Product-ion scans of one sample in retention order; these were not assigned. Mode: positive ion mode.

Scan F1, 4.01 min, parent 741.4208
183.130 3; 211.125 3; 227.101 11; 231.154 5; 255.098 51; 256.102 9; 283.095 100; 284.098 17; 380.153 83; 381.156 21; 465.244 8; 466.247 3; 493.240 18; 494.244 7

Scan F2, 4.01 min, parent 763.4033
86.065 5; 120.055 3; 129.077 4; 155.059 3; 171.055 4; 183.127 2; 189.067 9; 227.089 2; 229.138 3; 255.098 4; 263.126 4; 283.095 7; 364.210 4; 380.154 6; 381.158 3; 463.285 22; 464.288 6; 493.240 2; 533.244 3; 551.250 3; 618.326 3; 646.322 6; 647.327 2; 664.334 15; 665.336 5; 745.391 11; 746.398 4; 763.402 100

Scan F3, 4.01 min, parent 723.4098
70.032 17; 86.066 23; 115.059 7; 120.054 13; 127.062 11; 129.077 24; 136.051 10; 143.057 9; 143.093 7; 155.060 15; 171.056 18; 183.129 10; 188.083 8; 189.068 46; 226.141 7; 227.100 16; 229.139 17; 255.098 51; 256.104 11; 263.122 8; 283.094 100; 284.101 18; 380.153 74; 381.158 23; 465.243 9; 493.239 17; 549.298 7; 573.341 7

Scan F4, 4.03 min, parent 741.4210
70.031 4; 86.065 5; 120.054 3; 129.078 4; 171.055 3; 183.129 5; 189.067 3; 211.128 4; 227.101 13; 231.154 4; 255.099 46; 256.101 9; 263.126 3; 283.095 100; 284.098 20; 380.153 74; 381.156 22; 382.161 3; 465.243 8; 493.240 18; 494.247 8

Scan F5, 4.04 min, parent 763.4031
70.033 30; 86.029 33; 86.065 29; 110.044 31; 115.059 24; 120.054 45; 127.062 21; 129.077 38; 136.053 24; 143.056 26; 155.058 27; 169.112 19; 171.055 39; 183.129 23; 189.067 70; 197.110 17; 199.089 19; 207.094 21; 211.126 21; 226.102 20; 229.136 20; 244.115 24; 263.123 47; 341.176 17; 360.183 26; 463.282 18; 664.336 17; 763.404 100

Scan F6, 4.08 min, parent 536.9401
70.031 44; 84.049 20; 86.065 24; 102.026 15; 110.045 18; 115.059 16; 116.043 25; 120.055 36; 129.076 44; 136.051 35; 169.113 56; 171.056 13; 181.076 12; 197.108 21; 217.114 16; 226.101 11; 226.138 29; 227.085 13; 227.143 11; 240.114 11; 244.117 13; 263.125 100; 264.128 21; 324.125 15; 325.125 20; 326.158 16; 389.182 19; 535.316 21

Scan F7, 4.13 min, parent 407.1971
70.031 8; 84.012 4; 84.049 3; 105.042 4; 110.047 3; 113.032 3; 115.058 3; 116.045 4; 120.054 12; 129.078 12; 130.976 3; 136.048 4; 164.962 3; 197.110 5; 211.129 6; 217.114 3; 231.039 3; 245.114 4; 263.066 8; 266.155 4; 308.112 3; 317.037 3; 335.046 4; 351.131 20; 352.140 4; 405.217 3; 405.252 3; 407.196 100

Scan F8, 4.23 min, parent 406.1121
167.052 7; 205.057 6; 206.066 5; 209.054 4; 233.055 9; 332.109 6; 333.113 5; 334.124 100; 335.128 31; 336.130 3; 345.117 11; 360.105 8; 361.111 18; 362.118 28; 363.125 7; 378.114 3; 388.101 9; 406.112 68

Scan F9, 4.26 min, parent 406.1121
70.032 5; 130.040 5; 167.051 8; 197.110 4; 205.059 8; 206.070 3; 209.053 4; 211.129 5; 233.054 9; 332.107 5; 333.114 7; 334.124 100; 335.127 33; 336.130 4; 344.109 4; 345.115 9; 346.119 4; 360.104 7; 361.111 21; 362.120 34; 363.122 7; 378.114 4; 388.100 12; 389.105 4; 406.111 75

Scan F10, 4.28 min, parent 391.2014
84.051 4; 110.043 6; 112.058 3; 113.032 3; 120.056 4; 129.076 3; 130.977 2; 197.110 3; 219.091 3; 284.130 2; 337.113 2; 389.211 10; 391.201 100

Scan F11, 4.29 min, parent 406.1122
70.032 7; 84.048 5; 86.064 4; 110.044 4; 120.054 7; 129.076 8; 148.990 4; 167.058 5; 197.110 6; 205.060 9; 206.066 9; 209.055 4; 211.127 10; 231.107 5; 233.059 6; 332.110 8; 333.113 5; 334.123 100; 335.126 34; 345.114 10; 346.122 6; 360.106 9; 361.111 19; 362.119 28; 363.126 12; 388.104 12; 403.232 4; 406.111 92

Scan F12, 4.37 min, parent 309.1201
130.976 5; 140.027 4; 167.039 71; 168.041 6; 181.059 6; 185.051 100; 186.054 8; 191.085 5; 195.037 10; 209.097 13; 213.049 25; 237.094 4; 248.104 12; 266.116 36; 267.117 4; 280.025 6; 295.047 16; 298.040 6; 309.120 10

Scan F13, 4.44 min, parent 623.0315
125.966 4; 269.925 4; 274.920 4; 287.936 5; 289.932 8; 290.915 4; 291.927 4; 311.936 4; 329.946 4; 331.945 14; 333.940 5; 351.951 10; 353.948 5; 373.956 5; 393.964 26; 395.959 4; 413.970 15; 415.966 15; 455.983 20; 457.978 6; 475.989 23; 477.985 41; 540.004 100; 541.008 10; 558.015 32; 623.031 89

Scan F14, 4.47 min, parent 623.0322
125.966 4; 269.923 5; 287.935 5; 289.931 8; 290.915 5; 291.925 5; 311.937 4; 329.948 4; 331.944 15; 333.939 4; 351.951 10; 353.946 6; 373.955 6; 391.969 4; 393.964 25; 395.959 5; 413.970 17; 415.966 14; 455.983 21; 457.979 7; 475.990 25; 477.985 39; 478.984 5; 540.004 100; 541.007 10; 558.015 34; 623.032 87

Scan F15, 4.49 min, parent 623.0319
125.966 4; 269.924 5; 287.936 5; 289.930 8; 290.914 5; 291.927 5; 311.937 4; 329.946 4; 331.944 13; 333.939 5; 351.952 11; 353.946 5; 373.956 5; 391.967 4; 393.964 25; 395.958 5; 413.971 16; 415.966 14; 455.983 21; 457.979 7; 475.989 23; 477.985 39; 540.004 100; 541.005 9; 558.014 32; 559.019 4; 623.031 84

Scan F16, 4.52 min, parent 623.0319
269.924 4; 287.935 4; 289.930 7; 290.915 4; 291.927 4; 331.943 13; 333.940 4; 351.951 9; 353.946 4; 373.956 5; 393.964 25; 395.959 4; 413.971 14; 415.967 12; 455.983 19; 457.979 6; 475.989 22; 477.985 36; 478.983 4; 540.004 100; 541.008 8; 558.014 32; 623.032 85

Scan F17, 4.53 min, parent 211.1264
70.032 56; 72.010 15; 72.047 8; 86.066 23; 92.991 5; 98.030 89; 110.032 9; 112.002 5; 114.064 38; 126.054 6; 127.060 14; 130.975 6; 138.103 85; 139.106 6; 153.045 20; 154.051 100; 155.058 11; 155.133 20; 166.101 8; 167.132 7; 183.129 38; 194.097 11; 211.125 93

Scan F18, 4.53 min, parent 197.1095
70.032 45; 72.048 13; 83.984 5; 91.023 11; 98.030 89; 98.945 7; 100.046 20; 116.959 7; 124.086 51; 124.993 7; 125.088 5; 126.049 9; 130.979 6; 133.050 9; 137.044 5; 141.115 24; 152.083 8; 153.043 28; 154.051 100; 169.112 34; 195.095 5; 197.110 53

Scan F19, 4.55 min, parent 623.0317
269.923 4; 289.931 7; 290.915 4; 291.926 4; 331.943 12; 351.951 9; 353.948 5; 393.963 22; 395.958 4; 413.970 13; 415.966 13; 455.982 19; 457.978 5; 475.991 23; 477.985 38; 540.004 100; 541.005 10; 558.015 31; 623.031 90

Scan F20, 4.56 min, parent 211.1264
70.032 81; 72.011 16; 86.066 20; 92.991 6; 98.030 74; 110.031 7; 112.000 13; 114.064 45; 116.959 7; 127.063 8; 130.978 6; 138.103 94; 140.120 11; 148.989 9; 153.041 18; 154.051 80; 155.059 9; 155.130 17; 166.103 6; 166.998 6; 183.128 37; 184.129 7; 194.099 9; 197.111 5; 209.109 7; 211.126 100

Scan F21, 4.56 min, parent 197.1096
70.031 42; 72.049 25; 92.990 5; 95.019 32; 98.030 63; 98.947 10; 100.047 12; 105.016 5; 121.003 42; 122.005 7; 124.086 60; 126.052 5; 132.936 6; 141.115 18; 149.084 9; 152.085 9; 153.043 14; 154.050 100; 169.113 38; 180.087 5; 195.096 5; 197.110 55

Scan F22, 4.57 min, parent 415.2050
86.065 4; 91.024 6; 107.058 11; 110.042 4; 119.059 100; 120.062 11; 129.076 4; 133.042 4; 135.055 16

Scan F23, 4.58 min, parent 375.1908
154.993 5; 179.032 8; 195.065 4; 211.061 19; 212.064 3; 287.097 3; 302.122 8; 319.126 10; 343.163 61; 344.166 19; 345.162 3; 358.187 96; 359.191 28; 360.188 6; 375.191 100

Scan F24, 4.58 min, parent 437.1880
70.031 3; 84.015 1; 84.050 1; 86.065 1; 110.043 3; 120.054 1; 136.051 1; 148.988 1; 149.109 1; 211.125 1; 229.136 2; 248.136 1; 303.110 3; 375.190 3; 397.174 31; 398.176 6; 399.173 1; 415.184 7; 416.188 2; 435.263 1; 437.188 100

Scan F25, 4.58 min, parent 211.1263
70.032 34; 72.009 9; 81.040 5; 86.066 36; 92.989 5; 98.031 88; 98.992 6; 110.031 9; 112.001 7; 112.082 6; 112.964 6; 114.064 38; 121.007 13; 127.065 9; 138.104 88; 139.105 8; 148.990 5; 153.042 10; 154.051 87; 155.056 15; 155.131 16; 166.100 12; 183.129 38; 186.047 6; 194.101 6; 211.127 100

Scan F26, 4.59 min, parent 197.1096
70.032 36; 72.049 16; 79.021 4; 95.020 15; 98.031 45; 98.945 8; 100.047 11; 121.004 13; 122.056 4; 124.086 44; 125.090 9; 126.053 4; 137.046 11; 139.014 4; 141.114 15; 149.035 4; 153.041 22; 153.115 7; 154.051 100; 155.059 5; 169.112 25; 180.078 5; 195.092 5; 197.110 41

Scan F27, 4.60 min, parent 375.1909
154.994 5; 179.033 9; 195.065 5; 211.061 24; 212.063 3; 302.122 7; 315.130 3; 319.126 11; 343.164 64; 344.167 21; 345.165 4; 358.187 98; 359.190 28; 360.189 5; 375.191 100

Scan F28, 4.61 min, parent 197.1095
70.032 33; 72.048 17; 95.020 26; 98.030 46; 98.944 7; 100.050 11; 111.998 6; 121.001 35; 124.085 44; 125.042 4; 126.052 4; 137.046 5; 141.115 23; 149.036 10; 153.042 17; 153.116 5; 154.050 100; 155.054 6; 169.112 28; 180.080 9; 197.109 46

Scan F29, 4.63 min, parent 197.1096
70.031 55; 72.048 12; 95.019 10; 98.031 42; 98.945 5; 100.047 4; 109.059 7; 121.002 11; 124.086 41; 125.088 4; 126.051 4; 137.047 7; 141.112 13; 153.043 13; 154.051 100; 155.052 4; 169.111 18; 195.090 5; 197.109 37

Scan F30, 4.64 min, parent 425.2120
130.975 12; 148.988 11; 167.001 3; 167.039 9; 185.051 25; 186.054 4; 195.036 6; 213.049 14; 248.104 9; 249.107 3; 266.115 100; 267.118 24; 280.129 5; 294.111 3

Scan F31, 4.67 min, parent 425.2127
112.964 5; 130.976 14; 148.989 11; 167.000 4; 167.039 6; 185.051 20; 186.053 5; 195.038 6; 213.047 13; 248.103 14; 249.108 3; 266.115 100; 267.119 28; 280.132 8

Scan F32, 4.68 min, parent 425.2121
86.067 3; 98.947 8; 112.963 8; 120.054 3; 121.003 3; 130.976 52; 148.989 41; 167.001 13; 167.039 12; 185.051 29; 186.056 4; 195.035 4; 213.048 21; 247.914 3; 248.104 15; 249.109 3; 266.115 100; 267.118 19; 280.130 7; 292.915 3; 294.108 3; 311.932 3; 331.944 5; 393.963 5; 415.964 5

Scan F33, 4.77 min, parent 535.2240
70.032 10; 84.050 6; 110.045 4; 120.055 4; 129.077 15; 130.976 6; 136.051 7; 155.057 4; 169.114 8; 181.075 4; 217.114 4; 226.137 4; 263.128 12; 326.155 4; 371.167 4; 387.143 4; 405.152 15; 406.160 5; 423.164 15; 424.171 4; 443.174 15; 444.176 4; 461.183 100; 462.188 26; 463.183 14; 479.194 31; 480.205 7; 533.374 5

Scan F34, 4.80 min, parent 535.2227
70.032 24; 84.051 10; 110.044 8; 120.053 12; 129.076 17; 136.050 14; 143.058 9; 148.987 10; 169.113 13; 197.108 9; 217.120 10; 226.140 12; 227.141 6; 263.125 13; 280.133 9; 385.145 6; 387.142 6; 405.155 20; 423.167 17; 424.174 10; 443.173 17; 444.174 9; 461.184 100; 462.188 21; 463.182 13; 479.197 22; 532.370 11; 533.376 14

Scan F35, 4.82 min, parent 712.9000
86.065 56; 127.062 12; 129.077 43; 176.017 21; 183.093 12; 187.124 24; 189.068 15; 199.165 14; 201.104 70; 226.103 15; 229.100 27; 231.064 100; 232.069 15; 243.132 14; 247.057 19; 258.093 26; 274.110 13; 284.148 33; 285.152 14; 286.127 29; 300.140 12; 302.105 42; 342.194 14; 385.200 15; 399.125 28; 417.136 50; 418.140 16; 530.226 14

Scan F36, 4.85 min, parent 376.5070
130.975 5; 148.988 7; 167.002 3; 223.033 7; 255.217 100; 256.222 19; 315.146 3; 320.247 17; 333.160 4; 374.318 10

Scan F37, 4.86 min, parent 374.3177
95.055 3; 130.976 17; 148.988 13; 167.002 3; 223.031 6; 255.218 100; 256.222 27

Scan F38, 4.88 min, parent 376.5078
130.976 7; 148.989 8; 167.003 4; 223.032 6; 255.217 100; 256.221 18; 320.244 9; 374.317 10

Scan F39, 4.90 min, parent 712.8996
86.065 58; 129.077 26; 155.056 9; 159.070 10; 173.107 10; 176.019 11; 187.126 14; 189.068 15; 199.162 15; 201.106 41; 203.067 10; 219.063 10; 229.100 22; 231.064 100; 232.066 9; 247.060 16; 258.095 20; 274.109 14; 284.145 14; 286.128 22; 300.145 9; 302.106 28; 342.197 9; 385.201 11; 399.124 15; 417.140 45; 418.144 12; 422.270 12

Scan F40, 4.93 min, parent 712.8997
86.066 44; 120.054 10; 129.077 40; 143.057 16; 159.070 16; 176.016 9; 187.124 13; 199.162 23; 201.104 50; 203.066 15; 229.101 35; 231.064 100; 232.069 13; 233.063 8; 243.130 11; 247.060 15; 258.092 32; 274.108 16; 276.157 8; 284.145 16; 286.129 24; 300.146 10; 302.104 38; 342.194 9; 385.199 11; 399.126 17; 417.137 38; 418.138 11

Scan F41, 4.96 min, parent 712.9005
86.066 46; 129.077 33; 143.059 11; 159.070 10; 161.070 9; 176.017 12; 187.124 13; 189.067 16; 199.161 11; 201.105 55; 203.067 12; 227.158 9; 229.104 30; 231.063 100; 232.067 15; 247.058 23; 258.095 19; 274.112 14; 275.190 11; 284.146 24; 286.129 18; 300.143 13; 302.106 44; 399.125 25; 417.138 32; 418.147 10; 530.229 12; 664.414 11

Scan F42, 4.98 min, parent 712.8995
86.065 40; 129.077 34; 143.057 10; 173.107 16; 176.018 10; 187.126 12; 189.069 10; 199.161 18; 201.104 46; 226.103 12; 229.104 28; 231.064 100; 232.067 12; 243.131 11; 247.061 11; 258.092 18; 274.109 9; 284.149 28; 286.126 24; 300.148 11; 302.104 40; 342.201 11; 399.127 19; 400.131 9; 417.138 45; 418.140 12; 422.277 9; 664.414 11

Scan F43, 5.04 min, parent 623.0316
125.966 5; 269.923 5; 287.935 5; 289.931 8; 290.916 5; 291.927 5; 309.939 4; 311.937 4; 329.948 5; 331.943 14; 333.939 4; 351.952 9; 353.946 6; 371.963 4; 373.957 5; 393.963 27; 395.958 4; 413.970 17; 415.967 14; 455.982 21; 457.979 7; 475.989 25; 477.986 40; 478.985 4; 540.004 100; 541.006 9; 558.015 35; 623.032 84

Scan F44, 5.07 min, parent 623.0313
125.966 4; 269.923 4; 287.935 5; 289.931 8; 290.917 5; 291.927 5; 329.949 5; 331.944 14; 333.940 5; 351.951 11; 352.936 4; 353.947 5; 373.958 5; 393.964 25; 395.959 4; 413.970 16; 415.967 13; 455.982 20; 457.978 7; 475.990 24; 477.985 38; 478.981 4; 540.004 100; 541.007 9; 558.015 32; 623.032 81

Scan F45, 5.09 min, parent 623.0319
269.923 5; 289.931 7; 290.915 5; 291.926 4; 329.947 4; 331.944 13; 333.939 4; 351.951 10; 352.936 4; 353.947 4; 373.955 5; 393.964 24; 395.961 5; 413.971 15; 415.967 14; 455.983 19; 457.980 7; 475.991 23; 477.985 39; 540.004 100; 541.008 9; 558.015 34; 623.031 82

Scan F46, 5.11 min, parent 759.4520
84.050 9; 86.066 30; 129.077 22; 143.094 16; 176.016 20; 197.110 7; 205.046 8; 233.042 62; 236.124 8; 240.116 8; 243.119 14; 254.137 8; 258.131 11; 275.193 11; 300.125 36; 301.127 12; 318.137 100; 319.139 14; 320.139 8; 343.229 13; 344.225 9; 346.134 56; 371.220 12; 459.223 14; 489.334 11; 490.270 6; 613.358 8; 753.113 10

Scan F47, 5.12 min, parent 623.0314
125.966 4; 269.924 4; 287.936 4; 289.932 6; 290.916 4; 291.926 4; 311.938 4; 329.948 4; 331.943 13; 333.939 4; 351.951 10; 353.946 4; 373.957 5; 391.969 4; 393.963 24; 395.960 4; 413.970 15; 415.966 14; 455.982 20; 457.978 6; 475.990 24; 477.985 39; 478.983 4; 540.004 100; 541.007 9; 558.015 30; 623.032 80

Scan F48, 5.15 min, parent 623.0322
125.966 4; 269.924 6; 287.936 4; 289.931 8; 290.915 5; 291.927 4; 329.949 4; 331.943 14; 333.940 4; 351.951 10; 353.947 5; 373.956 5; 393.963 24; 395.960 4; 413.970 15; 415.965 14; 455.983 20; 457.978 7; 475.990 27; 477.985 40; 478.984 4; 540.004 100; 541.006 9; 558.014 31; 623.031 78

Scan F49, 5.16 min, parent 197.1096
70.032 38; 72.047 14; 98.031 71; 100.047 18; 109.060 4; 123.068 4; 124.085 39; 126.051 6; 127.061 5; 141.116 17; 152.082 9; 153.044 10; 154.051 100; 155.055 14; 169.112 36; 195.092 6; 197.109 25

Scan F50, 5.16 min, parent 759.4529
84.049 6; 86.066 24; 129.077 20; 143.093 8; 147.091 7; 176.015 16; 197.112 7; 230.131 8; 233.043 47; 234.048 9; 236.124 14; 243.120 7; 254.135 14; 258.129 20; 275.193 18; 300.124 34; 302.102 6; 318.138 100; 319.137 15; 320.137 8; 328.123 8; 343.230 8; 346.133 78; 347.140 13; 371.224 14; 459.222 15; 489.336 13; 613.355 7

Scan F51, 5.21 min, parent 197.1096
70.032 20; 71.036 6; 72.048 12; 98.030 65; 98.950 6; 100.048 12; 124.086 38; 125.047 6; 137.047 5; 141.115 8; 153.044 16; 154.051 100; 155.059 7; 169.113 38; 180.083 6; 195.093 5; 197.109 58

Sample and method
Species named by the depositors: Skin microbe isolates
MS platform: impact HD
Setting: human skin isolate
Medium: TSB
Extract: SPE HLB, 100% MeOH elution
Material: culture extract of skin isolate
Study: Human Skin Microbiome Isolates
Accession: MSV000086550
